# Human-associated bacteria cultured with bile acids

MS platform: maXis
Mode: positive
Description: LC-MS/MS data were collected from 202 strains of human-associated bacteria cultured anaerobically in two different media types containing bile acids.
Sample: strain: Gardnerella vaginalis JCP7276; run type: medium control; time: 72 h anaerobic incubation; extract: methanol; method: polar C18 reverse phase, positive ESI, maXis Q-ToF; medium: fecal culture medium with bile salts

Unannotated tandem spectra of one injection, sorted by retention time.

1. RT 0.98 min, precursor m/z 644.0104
| mz | Relative |
| ----- | ----- |
| 112.0509 | 254 |
| 136.0639 | 146 |
| 152.0577 | 266 |
| 164.1045 | 251 |
| 210.1104 | 268 |
| 272.1104 | 113 |
| 312.1676 | 177 |
| 436.6631 | 120 |
| 470.1962 | 120 |
| 638.2894 | 115 |
| 641.3375 | 1000 |
| 642.1544 | 186 |
| 642.3333 | 367 |
| 644.0193 | 305 |

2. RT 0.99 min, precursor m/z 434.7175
| mz | Relative |
| ----- | ----- |
| 86.0587 | 800 |
| 86.0982 | 596 |
| 110.0729 | 471 |
| 112.0521 | 511 |
| 129.0991 | 413 |
| 141.1012 | 769 |
| 152.0561 | 516 |
| 170.0760 | 418 |
| 171.0781 | 698 |
| 214.1289 | 1000 |
| 242.1219 | 551 |
| 244.1319 | 667 |
| 313.1501 | 524 |
| 427.2397 | 738 |

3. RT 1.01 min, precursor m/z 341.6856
| mz | Relative |
| ----- | ----- |
| 84.0824 | 734 |
| 110.0722 | 332 |
| 115.0850 | 318 |
| 127.0886 | 526 |
| 129.1032 | 406 |
| 136.0619 | 499 |
| 155.0805 | 400 |
| 156.0751 | 289 |
| 189.0095 | 289 |
| 226.1146 | 231 |
| 244.1265 | 305 |
| 255.1459 | 268 |
| 312.1680 | 233 |
| 329.1935 | 1000 |

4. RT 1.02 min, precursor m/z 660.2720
| mz | Relative |
| ----- | ----- |
| 97.0283 | 61 |
| 112.0525 | 65 |
| 133.0490 | 112 |
| 152.0560 | 104 |
| 164.1094 | 68 |
| 200.1294 | 237 |
| 228.1202 | 81 |
| 246.1333 | 1000 |
| 247.1330 | 135 |
| 264.1413 | 85 |
| 265.1426 | 69 |
| 378.1772 | 217 |
| 510.2076 | 83 |
| 642.2695 | 67 |

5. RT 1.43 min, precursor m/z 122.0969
| mz | Relative |
| ----- | ----- |
| 77.0376 | 275 |
| 78.9830 | 37 |
| 79.0537 | 118 |
| 92.0595 | 31 |
| 93.0592 | 64 |
| 95.0479 | 130 |
| 96.9950 | 73 |
| 99.9488 | 89 |
| 103.0544 | 431 |
| 104.0601 | 40 |
| 105.0444 | 209 |
| 105.0696 | 1000 |
| 106.0728 | 94 |
| 117.9591 | 44 |

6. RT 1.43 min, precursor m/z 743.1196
| mz | Relative |
| ----- | ----- |
| 105.0706 | 391 |
| 106.0757 | 43 |
| 122.0955 | 283 |
| 123.1041 | 36 |
| 125.0303 | 35 |
| 270.0151 | 36 |
| 359.2045 | 40 |
| 398.1309 | 33 |
| 554.0585 | 37 |
| 622.0287 | 1000 |
| 622.1656 | 40 |
| 623.0363 | 162 |
| 624.0081 | 41 |
| 634.1494 | 44 |

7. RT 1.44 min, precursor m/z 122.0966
| mz | Relative |
| ----- | ----- |
| 77.0382 | 529 |
| 78.0418 | 58 |
| 78.9864 | 86 |
| 79.0545 | 523 |
| 81.0343 | 59 |
| 81.9346 | 59 |
| 91.0565 | 86 |
| 95.0496 | 114 |
| 102.0423 | 36 |
| 103.0553 | 686 |
| 104.0575 | 106 |
| 105.0434 | 121 |
| 105.0695 | 1000 |
| 106.0748 | 37 |

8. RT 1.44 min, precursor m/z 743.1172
| mz | Relative |
| ----- | ----- |
| 105.0692 | 441 |
| 122.0980 | 332 |
| 145.0958 | 40 |
| 286.1349 | 54 |
| 386.7336 | 54 |
| 544.6361 | 34 |
| 553.2989 | 32 |
| 554.1536 | 40 |
| 558.0258 | 38 |
| 622.0302 | 1000 |
| 622.1695 | 34 |
| 623.0364 | 134 |
| 624.7713 | 42 |
| 674.7292 | 41 |

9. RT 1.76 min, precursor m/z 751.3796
| mz | Relative |
| ----- | ----- |
| 152.0508 | 246 |
| 181.1375 | 162 |
| 226.1179 | 327 |
| 244.1688 | 333 |
| 283.1028 | 230 |
| 283.1425 | 134 |
| 380.1558 | 207 |
| 435.2096 | 141 |
| 452.1958 | 178 |
| 556.1321 | 134 |
| 617.7018 | 147 |
| 667.0555 | 147 |
| 713.9092 | 162 |
| 751.3812 | 1000 |

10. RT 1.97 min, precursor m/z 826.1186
| mz | Relative |
| ----- | ----- |
| 120.9935 | 24 |
| 188.0226 | 38 |
| 188.0699 | 333 |
| 205.0975 | 74 |
| 207.1037 | 25 |
| 416.8244 | 24 |
| 524.5619 | 23 |
| 539.9928 | 50 |
| 544.2099 | 28 |
| 621.9256 | 26 |
| 622.0298 | 1000 |
| 623.0372 | 173 |
| 624.0320 | 35 |
| 624.2845 | 25 |

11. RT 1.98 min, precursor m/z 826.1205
| mz | Relative |
| ----- | ----- |
| 146.0584 | 40 |
| 147.0677 | 31 |
| 188.0710 | 349 |
| 189.0768 | 45 |
| 190.0760 | 25 |
| 205.0984 | 134 |
| 206.1040 | 25 |
| 402.1515 | 25 |
| 496.4242 | 21 |
| 540.0054 | 42 |
| 622.0264 | 1000 |
| 623.0312 | 308 |
| 652.0847 | 25 |

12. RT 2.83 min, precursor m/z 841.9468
| mz | Relative |
| ----- | ----- |
| 173.0938 | 229 |
| 183.1520 | 249 |
| 211.1447 | 154 |
| 337.1855 | 282 |
| 365.1792 | 213 |
| 415.2362 | 424 |
| 416.2368 | 147 |
| 422.2032 | 1000 |
| 423.2086 | 326 |
| 535.2830 | 448 |
| 574.8035 | 184 |
| 575.3130 | 295 |
| 644.0149 | 127 |
| 818.4558 | 127 |

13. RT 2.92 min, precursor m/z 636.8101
| mz | Relative |
| ----- | ----- |
| 155.0795 | 156 |
| 228.1314 | 203 |
| 229.1552 | 168 |
| 230.1566 | 107 |
| 331.1000 | 323 |
| 394.7943 | 143 |
| 428.1852 | 111 |
| 566.3372 | 134 |
| 602.0245 | 158 |
| 616.3025 | 129 |
| 622.0308 | 194 |
| 633.1812 | 1000 |
| 634.1827 | 761 |
| 635.1949 | 145 |

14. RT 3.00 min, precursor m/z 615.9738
| mz | Relative |
| ----- | ----- |
| 120.0790 | 708 |
| 143.1217 | 469 |
| 231.1320 | 487 |
| 256.1700 | 451 |
| 261.1584 | 469 |
| 338.9543 | 460 |
| 368.7026 | 496 |
| 426.1967 | 1000 |
| 429.2985 | 566 |
| 481.2870 | 487 |
| 540.0319 | 575 |
| 542.2738 | 504 |
| 572.2620 | 558 |
| 575.7297 | 478 |

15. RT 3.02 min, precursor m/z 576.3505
| mz | Relative |
| ----- | ----- |
| 86.0946 | 550 |
| 183.1487 | 358 |
| 188.0732 | 288 |
| 191.0958 | 181 |
| 205.0990 | 366 |
| 217.1307 | 194 |
| 231.1707 | 364 |
| 246.1264 | 202 |
| 302.1521 | 1000 |
| 356.2059 | 183 |
| 404.7253 | 410 |
| 406.2304 | 224 |
| 461.2714 | 364 |
| 461.7807 | 245 |

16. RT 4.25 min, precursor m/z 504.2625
| mz | Relative |
| ----- | ----- |
| 157.1050 | 36 |
| 241.1051 | 36 |
| 271.1229 | 38 |
| 397.7841 | 69 |
| 406.2383 | 85 |
| 408.2249 | 36 |
| 429.0393 | 48 |
| 430.9630 | 48 |
| 450.5276 | 45 |
| 458.2621 | 56 |
| 468.2279 | 103 |
| 470.2274 | 40 |
| 486.2494 | 257 |
| 504.2626 | 1000 |

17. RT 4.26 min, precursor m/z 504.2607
| mz | Relative |
| ----- | ----- |
| 141.0627 | 71 |
| 234.1768 | 71 |
| 249.0749 | 54 |
| 250.9378 | 57 |
| 406.2547 | 66 |
| 407.1956 | 68 |
| 413.9918 | 69 |
| 424.2570 | 80 |
| 450.2503 | 58 |
| 486.2559 | 484 |
| 487.2518 | 94 |
| 494.0226 | 72 |
| 496.7765 | 58 |
| 504.2637 | 1000 |

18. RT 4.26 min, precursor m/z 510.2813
| mz | Relative |
| ----- | ----- |
| 109.0997 | 113 |
| 116.0703 | 118 |
| 119.0202 | 97 |
| 128.9536 | 95 |
| 166.0327 | 128 |
| 184.1375 | 128 |
| 210.8599 | 95 |
| 256.8933 | 118 |
| 281.0628 | 111 |
| 351.0183 | 97 |
| 446.0670 | 130 |
| 456.2481 | 149 |
| 475.2592 | 151 |
| 510.2783 | 1000 |

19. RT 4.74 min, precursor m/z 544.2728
| mz | Relative |
| ----- | ----- |
| 117.9965 | 60 |
| 152.8825 | 55 |
| 169.0171 | 71 |
| 171.1211 | 60 |
| 191.0509 | 74 |
| 232.9120 | 65 |
| 260.1234 | 55 |
| 372.8456 | 86 |
| 380.9795 | 53 |
| 382.8517 | 57 |
| 400.8581 | 61 |
| 420.9105 | 101 |
| 526.2568 | 101 |
| 544.2695 | 1000 |

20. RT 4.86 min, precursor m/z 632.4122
| mz | Relative |
| ----- | ----- |
| 337.2508 | 33 |
| 355.2635 | 1000 |
| 356.2675 | 272 |
| 357.2687 | 52 |
| 373.2740 | 210 |
| 374.2803 | 47 |
| 431.2758 | 138 |
| 432.2833 | 29 |
| 447.2418 | 136 |
| 448.2473 | 60 |
| 465.2520 | 214 |
| 466.2586 | 48 |
| 467.2578 | 31 |
| 483.2631 | 65 |

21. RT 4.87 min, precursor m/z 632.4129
| mz | Relative |
| ----- | ----- |
| 245.1543 | 40 |
| 337.2525 | 27 |
| 355.2630 | 1000 |
| 356.2654 | 277 |
| 357.2711 | 39 |
| 373.2740 | 213 |
| 374.2771 | 70 |
| 431.2757 | 123 |
| 432.2800 | 29 |
| 447.2407 | 133 |
| 448.2436 | 46 |
| 465.2529 | 262 |
| 466.2572 | 48 |
| 483.2600 | 42 |

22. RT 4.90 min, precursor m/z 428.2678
| mz | Relative |
| ----- | ----- |
| 145.1015 | 25 |
| 147.1162 | 45 |
| 159.1167 | 25 |
| 161.1300 | 36 |
| 199.1483 | 26 |
| 213.1639 | 41 |
| 227.1794 | 29 |
| 245.1522 | 72 |
| 337.2535 | 55 |
| 355.2636 | 1000 |
| 356.2672 | 264 |
| 357.2700 | 41 |
| 373.2737 | 34 |
| 411.2221 | 50 |

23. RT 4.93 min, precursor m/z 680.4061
| mz | Relative |
| ----- | ----- |
| 355.2644 | 1000 |
| 356.2702 | 261 |
| 373.2733 | 332 |
| 374.2786 | 143 |
| 401.2531 | 52 |
| 410.2509 | 76 |
| 419.7570 | 66 |
| 437.2693 | 65 |
| 447.2444 | 59 |
| 465.2551 | 166 |
| 483.2608 | 66 |
| 484.2576 | 58 |
| 632.4085 | 86 |
| 651.3839 | 90 |

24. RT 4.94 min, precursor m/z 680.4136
| mz | Relative |
| ----- | ----- |
| 355.2620 | 1000 |
| 356.2729 | 180 |
| 373.2744 | 386 |
| 374.2772 | 133 |
| 410.2528 | 64 |
| 428.2635 | 60 |
| 431.2783 | 91 |
| 448.2467 | 64 |
| 466.2427 | 59 |
| 483.2633 | 62 |
| 614.3997 | 55 |
| 632.4050 | 115 |
| 642.3807 | 65 |
| 651.9050 | 69 |

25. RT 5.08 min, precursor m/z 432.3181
| mz | Relative |
| ----- | ----- |
| 93.0695 | 455 |
| 167.1124 | 518 |
| 203.7638 | 473 |
| 217.1754 | 473 |
| 242.1350 | 391 |
| 243.2121 | 418 |
| 257.2345 | 564 |
| 285.2150 | 464 |
| 295.0214 | 464 |
| 306.8777 | 400 |
| 321.2525 | 1000 |
| 338.0471 | 418 |
| 339.2759 | 718 |
| 414.3253 | 382 |

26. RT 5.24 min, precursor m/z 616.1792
| mz | Relative |
| ----- | ----- |
| 101.0732 | 557 |
| 210.9736 | 523 |
| 236.9293 | 602 |
| 262.9119 | 489 |
| 318.1036 | 523 |
| 393.9689 | 1000 |
| 455.9869 | 636 |
| 478.0035 | 614 |
| 500.1176 | 534 |
| 540.0109 | 636 |
| 557.1659 | 568 |
| 558.0121 | 693 |
| 559.0595 | 602 |
| 616.1710 | 920 |

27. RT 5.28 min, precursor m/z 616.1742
| mz | Relative |
| ----- | ----- |
| 99.9871 | 428 |
| 141.0005 | 335 |
| 158.9688 | 303 |
| 205.1459 | 283 |
| 231.1161 | 335 |
| 260.9345 | 487 |
| 331.9441 | 342 |
| 351.9384 | 303 |
| 414.9602 | 276 |
| 415.9737 | 303 |
| 478.0033 | 460 |
| 540.0051 | 520 |
| 557.1665 | 421 |
| 616.1772 | 1000 |

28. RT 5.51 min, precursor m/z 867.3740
| mz | Relative |
| ----- | ----- |
| 157.0936 | 96 |
| 161.1078 | 84 |
| 226.0684 | 84 |
| 226.1145 | 108 |
| 319.8425 | 87 |
| 340.1354 | 84 |
| 358.2079 | 82 |
| 391.2238 | 84 |
| 392.1970 | 114 |
| 453.1688 | 1000 |
| 454.1732 | 273 |
| 487.2725 | 94 |
| 500.7599 | 100 |
| 510.3515 | 103 |

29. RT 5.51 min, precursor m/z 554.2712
| mz | Relative |
| ----- | ----- |
| 136.0644 | 135 |
| 140.0682 | 1000 |
| 182.9481 | 97 |
| 183.1505 | 99 |
| 199.0538 | 132 |
| 271.0169 | 140 |
| 278.9096 | 122 |
| 339.9129 | 107 |
| 410.1665 | 109 |
| 424.8370 | 112 |
| 437.1867 | 140 |
| 438.8464 | 122 |
| 476.9294 | 140 |
| 525.0948 | 145 |

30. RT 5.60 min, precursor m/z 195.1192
| mz | Relative |
| ----- | ----- |
| 77.0365 | 41 |
| 107.0483 | 363 |
| 108.0536 | 51 |
| 113.9374 | 36 |
| 121.0249 | 50 |
| 130.0457 | 71 |
| 131.9524 | 36 |
| 135.0423 | 1000 |
| 136.0484 | 130 |
| 153.1393 | 49 |
| 154.9462 | 30 |
| 179.0105 | 36 |

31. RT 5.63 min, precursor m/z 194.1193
| mz | Relative |
| ----- | ----- |
| 89.0370 | 58 |
| 95.0542 | 90 |
| 98.9790 | 65 |
| 107.0471 | 301 |
| 109.9262 | 58 |
| 124.9907 | 56 |
| 134.9278 | 92 |
| 135.0428 | 1000 |
| 135.0640 | 71 |
| 154.9521 | 112 |
| 192.1115 | 87 |
| 194.1206 | 75 |

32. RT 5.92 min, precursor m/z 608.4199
| mz | Relative |
| ----- | ----- |
| 215.1803 | 40 |
| 275.2010 | 56 |
| 357.2781 | 1000 |
| 358.2830 | 297 |
| 359.2917 | 43 |
| 394.2601 | 33 |
| 412.2681 | 46 |
| 431.2467 | 142 |
| 432.2510 | 46 |
| 449.2579 | 197 |
| 450.2620 | 68 |
| 467.2708 | 103 |
| 468.2717 | 53 |
| 608.4257 | 35 |

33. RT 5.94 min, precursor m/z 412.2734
| mz | Relative |
| ----- | ----- |
| 121.1038 | 62 |
| 135.1158 | 75 |
| 147.1147 | 87 |
| 195.1413 | 78 |
| 215.1827 | 88 |
| 221.1496 | 64 |
| 229.1920 | 59 |
| 235.1690 | 56 |
| 243.2130 | 112 |
| 247.1687 | 76 |
| 339.2665 | 69 |
| 357.2790 | 1000 |
| 358.2835 | 231 |
| 395.2264 | 65 |

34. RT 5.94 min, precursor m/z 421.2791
| mz | Relative |
| ----- | ----- |
| 134.1035 | 112 |
| 161.1258 | 233 |
| 175.1420 | 134 |
| 215.1882 | 122 |
| 216.1815 | 136 |
| 340.2817 | 122 |
| 352.1965 | 149 |
| 357.2784 | 1000 |
| 358.2903 | 174 |
| 359.2889 | 271 |
| 407.2518 | 131 |
| 411.1937 | 429 |
| 412.2029 | 166 |
| 418.2983 | 233 |

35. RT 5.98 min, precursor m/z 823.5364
| mz | Relative |
| ----- | ----- |
| 251.1494 | 94 |
| 415.2807 | 111 |
| 431.2745 | 334 |
| 432.2540 | 95 |
| 437.1858 | 90 |
| 437.2632 | 608 |
| 449.2513 | 539 |
| 450.2655 | 155 |
| 467.2664 | 532 |
| 468.2440 | 82 |
| 468.2661 | 116 |
| 591.3830 | 123 |
| 627.3915 | 347 |
| 823.5381 | 1000 |

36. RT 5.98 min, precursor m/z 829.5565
| mz | Relative |
| ----- | ----- |
| 184.0777 | 80 |
| 357.2785 | 31 |
| 415.2798 | 92 |
| 415.3118 | 31 |
| 416.2884 | 39 |
| 437.1949 | 203 |
| 437.2657 | 1000 |
| 438.2063 | 45 |
| 438.2697 | 314 |
| 439.2789 | 71 |
| 455.2755 | 29 |
| 775.5239 | 27 |
| 825.5518 | 25 |
| 829.5593 | 106 |

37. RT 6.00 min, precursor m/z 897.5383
| mz | Relative |
| ----- | ----- |
| 104.0506 | 89 |
| 169.1325 | 91 |
| 247.1373 | 104 |
| 437.2821 | 245 |
| 449.2339 | 89 |
| 461.0739 | 116 |
| 489.3122 | 112 |
| 501.2560 | 197 |
| 507.1831 | 151 |
| 626.8625 | 108 |
| 634.5957 | 91 |
| 851.5396 | 1000 |
| 852.5389 | 191 |
| 853.5137 | 149 |

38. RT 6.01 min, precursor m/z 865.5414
| mz | Relative |
| ----- | ----- |
| 80.9454 | 168 |
| 82.9438 | 87 |
| 226.9519 | 78 |
| 337.2676 | 60 |
| 437.2651 | 151 |
| 438.2674 | 129 |
| 448.2625 | 57 |
| 473.2410 | 1000 |
| 474.2346 | 124 |
| 475.2429 | 214 |
| 476.2458 | 57 |
| 498.2274 | 69 |
| 567.6406 | 78 |
| 697.1395 | 57 |

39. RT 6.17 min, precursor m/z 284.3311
| mz | Relative |
| ----- | ----- |
| 74.9996 | 102 |
| 80.9464 | 90 |
| 84.9617 | 125 |
| 90.9787 | 66 |
| 95.0605 | 62 |
| 96.0476 | 70 |
| 136.9569 | 80 |
| 160.9265 | 76 |
| 164.9274 | 102 |
| 197.1264 | 68 |
| 223.0991 | 84 |
| 243.1341 | 74 |
| 267.1248 | 74 |
| 284.3282 | 1000 |

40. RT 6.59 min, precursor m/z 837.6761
| mz | Relative |
| ----- | ----- |
| 86.0989 | 177 |
| 184.0727 | 1000 |
| 185.0749 | 164 |
| 186.0826 | 204 |
| 226.9499 | 693 |
| 654.6123 | 640 |
| 655.6277 | 347 |
| 656.6028 | 215 |
| 778.6200 | 167 |
| 780.6095 | 427 |
| 781.5909 | 352 |
| 782.5750 | 194 |
| 782.6332 | 145 |
| 797.0281 | 164 |

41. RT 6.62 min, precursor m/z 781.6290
| mz | Relative |
| ----- | ----- |
| 146.9817 | 352 |
| 184.0731 | 1000 |
| 200.9508 | 110 |
| 264.2703 | 105 |
| 310.9289 | 92 |
| 368.8782 | 83 |
| 378.9161 | 109 |
| 598.5508 | 262 |
| 599.4927 | 95 |
| 599.5564 | 227 |
| 722.5396 | 372 |
| 723.5048 | 122 |
| 723.5475 | 167 |
| 724.4906 | 144 |

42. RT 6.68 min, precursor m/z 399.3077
| mz | Relative |
| ----- | ----- |
| 109.1034 | 136 |
| 157.1011 | 113 |
| 184.0753 | 171 |
| 200.1066 | 66 |
| 202.9017 | 84 |
| 214.2171 | 92 |
| 262.0795 | 73 |
| 264.2628 | 66 |
| 284.8460 | 66 |
| 340.3490 | 105 |
| 347.3347 | 68 |
| 381.3217 | 71 |
| 397.4319 | 73 |
| 399.3053 | 1000 |

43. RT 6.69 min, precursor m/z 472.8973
| mz | Relative |
| ----- | ----- |
| 107.9637 | 75 |
| 179.1063 | 75 |
| 184.8898 | 82 |
| 200.9529 | 1000 |
| 233.9042 | 75 |
| 252.8773 | 142 |
| 284.0329 | 77 |
| 319.8328 | 80 |
| 336.9226 | 75 |
| 346.1326 | 89 |
| 360.2988 | 86 |
| 402.2357 | 71 |
| 430.2730 | 75 |
| 471.1660 | 82 |

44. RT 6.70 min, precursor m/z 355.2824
| mz | Relative |
| ----- | ----- |
| 95.0886 | 88 |
| 97.0470 | 196 |
| 111.0811 | 93 |
| 113.0440 | 86 |
| 132.0538 | 110 |
| 143.0836 | 95 |
| 155.1419 | 91 |
| 163.1454 | 108 |
| 183.1519 | 126 |
| 227.1915 | 108 |
| 247.1735 | 88 |
| 258.0910 | 97 |
| 259.8645 | 102 |
| 355.2815 | 1000 |

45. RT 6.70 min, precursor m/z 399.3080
| mz | Relative |
| ----- | ----- |
| 86.0964 | 70 |
| 128.9542 | 178 |
| 150.0392 | 86 |
| 163.0305 | 64 |
| 172.0366 | 62 |
| 177.1633 | 64 |
| 203.0697 | 62 |
| 264.2671 | 123 |
| 303.8707 | 92 |
| 315.1939 | 130 |
| 328.9993 | 62 |
| 329.2072 | 92 |
| 341.1944 | 55 |
| 399.3089 | 1000 |

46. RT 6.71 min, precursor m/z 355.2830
| mz | Relative |
| ----- | ----- |
| 91.0528 | 84 |
| 95.0845 | 158 |
| 109.1065 | 86 |
| 123.1145 | 86 |
| 133.0649 | 156 |
| 135.1146 | 84 |
| 149.1298 | 78 |
| 175.1482 | 119 |
| 184.0744 | 107 |
| 184.8936 | 123 |
| 209.1717 | 86 |
| 247.1712 | 92 |
| 311.0982 | 84 |
| 355.2802 | 1000 |

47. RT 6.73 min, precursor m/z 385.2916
| mz | Relative |
| ----- | ----- |
| 90.9775 | 44 |
| 165.0893 | 59 |
| 181.0220 | 59 |
| 184.8937 | 277 |
| 237.1060 | 63 |
| 264.2697 | 72 |
| 283.2646 | 87 |
| 298.1389 | 52 |
| 315.1881 | 72 |
| 385.2939 | 1000 |

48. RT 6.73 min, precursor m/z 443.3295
| mz | Relative |
| ----- | ----- |
| 128.9549 | 88 |
| 166.9863 | 62 |
| 177.0898 | 106 |
| 177.1310 | 95 |
| 184.8930 | 69 |
| 204.9207 | 76 |
| 216.9095 | 72 |
| 264.2713 | 79 |
| 291.2241 | 83 |
| 302.8655 | 120 |
| 362.8079 | 132 |
| 417.2939 | 106 |
| 440.1568 | 127 |
| 443.3358 | 1000 |

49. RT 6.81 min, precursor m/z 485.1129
| mz | Relative |
| ----- | ----- |
| 90.9777 | 149 |
| 101.0708 | 103 |
| 111.0430 | 118 |
| 135.1178 | 151 |
| 184.8891 | 131 |
| 196.9961 | 113 |
| 203.0581 | 120 |
| 229.2418 | 113 |
| 284.2737 | 123 |
| 343.2256 | 110 |
| 349.1598 | 131 |
| 380.2984 | 105 |
| 437.2705 | 200 |
| 485.1159 | 1000 |

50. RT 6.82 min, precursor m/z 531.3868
| mz | Relative |
| ----- | ----- |
| 83.0837 | 93 |
| 90.9786 | 143 |
| 109.0994 | 75 |
| 128.9557 | 99 |
| 184.1835 | 104 |
| 193.1148 | 89 |
| 257.2268 | 68 |
| 280.9174 | 77 |
| 283.2640 | 230 |
| 326.9359 | 72 |
| 408.1480 | 68 |
| 529.3256 | 114 |
| 529.3995 | 85 |
| 531.3859 | 1000 |

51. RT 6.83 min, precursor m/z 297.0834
| mz | Relative |
| ----- | ----- |
| 83.0605 | 58 |
| 90.9769 | 1000 |
| 172.1134 | 38 |
| 184.8892 | 48 |
| 192.0710 | 55 |
| 225.0437 | 35 |
| 226.9503 | 124 |
| 239.1440 | 55 |
| 266.9944 | 59 |
| 281.0505 | 152 |
| 282.0520 | 38 |
| 282.2789 | 59 |
| 283.0295 | 113 |

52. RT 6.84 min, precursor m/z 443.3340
| mz | Relative |
| ----- | ----- |
| 122.0283 | 120 |
| 128.9525 | 90 |
| 163.0164 | 92 |
| 226.0489 | 88 |
| 238.9518 | 90 |
| 251.1771 | 73 |
| 261.1287 | 92 |
| 262.1276 | 79 |
| 289.0948 | 88 |
| 305.1785 | 77 |
| 312.1035 | 81 |
| 400.3023 | 90 |
| 441.2967 | 122 |
| 443.3313 | 1000 |

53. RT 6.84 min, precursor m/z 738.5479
| mz | Relative |
| ----- | ----- |
| 82.0732 | 57 |
| 90.9773 | 68 |
| 107.9647 | 59 |
| 182.0267 | 54 |
| 184.0733 | 849 |
| 185.0753 | 129 |
| 186.0787 | 76 |
| 226.9495 | 141 |
| 410.7056 | 63 |
| 446.8358 | 80 |
| 485.3125 | 52 |
| 604.9538 | 58 |
| 735.4828 | 140 |
| 738.5496 | 1000 |

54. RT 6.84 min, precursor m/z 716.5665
| mz | Relative |
| ----- | ----- |
| 90.9762 | 99 |
| 124.9982 | 88 |
| 174.9544 | 164 |
| 184.0727 | 1000 |
| 184.8942 | 112 |
| 264.2689 | 451 |
| 265.2685 | 123 |
| 282.2837 | 119 |
| 310.9283 | 111 |
| 378.9192 | 161 |
| 506.4984 | 92 |
| 518.4911 | 158 |
| 536.4962 | 139 |
| 578.5164 | 102 |

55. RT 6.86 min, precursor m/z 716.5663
| mz | Relative |
| ----- | ----- |
| 174.9533 | 137 |
| 184.0731 | 617 |
| 200.9562 | 115 |
| 252.2678 | 138 |
| 264.2691 | 1000 |
| 265.2737 | 118 |
| 272.2617 | 122 |
| 282.2838 | 160 |
| 310.9291 | 180 |
| 506.4943 | 170 |
| 518.4868 | 321 |
| 536.5081 | 177 |
| 537.5059 | 174 |
| 578.5425 | 127 |

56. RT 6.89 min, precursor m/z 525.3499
| mz | Relative |
| ----- | ----- |
| 135.1171 | 87 |
| 158.9639 | 174 |
| 184.8893 | 529 |
| 208.9179 | 87 |
| 252.8751 | 229 |
| 290.2277 | 95 |
| 320.8695 | 164 |
| 346.7910 | 79 |
| 504.5168 | 134 |
| 522.3598 | 91 |
| 522.5070 | 93 |
| 522.5972 | 420 |
| 523.6013 | 144 |
| 525.3497 | 1000 |

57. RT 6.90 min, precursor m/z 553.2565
| mz | Relative |
| ----- | ----- |
| 90.9791 | 128 |
| 128.9556 | 107 |
| 226.9522 | 111 |
| 252.2683 | 210 |
| 254.2421 | 85 |
| 264.2669 | 481 |
| 284.8113 | 101 |
| 298.3528 | 125 |
| 437.2603 | 88 |
| 471.0661 | 94 |
| 526.8622 | 82 |
| 550.6283 | 1000 |
| 551.6403 | 173 |
| 553.2526 | 581 |

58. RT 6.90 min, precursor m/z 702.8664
| mz | Relative |
| ----- | ----- |
| 90.9755 | 115 |
| 125.0011 | 69 |
| 131.0393 | 52 |
| 158.9646 | 267 |
| 183.0619 | 47 |
| 184.0735 | 870 |
| 184.8968 | 54 |
| 186.0792 | 49 |
| 226.9497 | 1000 |
| 228.9586 | 62 |
| 294.8606 | 81 |
| 362.9305 | 84 |
| 430.9223 | 55 |
| 565.5468 | 67 |

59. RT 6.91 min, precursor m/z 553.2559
| mz | Relative |
| ----- | ----- |
| 109.0913 | 35 |
| 184.8857 | 43 |
| 252.2673 | 87 |
| 264.2671 | 195 |
| 265.2733 | 87 |
| 266.2557 | 33 |
| 282.2778 | 44 |
| 286.1087 | 33 |
| 298.3470 | 37 |
| 438.2674 | 38 |
| 537.2740 | 38 |
| 550.6285 | 434 |
| 551.6289 | 313 |
| 553.2585 | 1000 |

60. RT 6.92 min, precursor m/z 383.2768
| mz | Relative |
| ----- | ----- |
| 79.0550 | 91 |
| 121.1021 | 60 |
| 124.9972 | 79 |
| 138.1289 | 84 |
| 252.8792 | 86 |
| 320.1611 | 67 |
| 322.8561 | 103 |
| 324.3264 | 101 |
| 338.3305 | 74 |
| 338.3851 | 72 |
| 343.1382 | 113 |
| 381.2093 | 86 |
| 381.3386 | 62 |
| 383.2784 | 1000 |
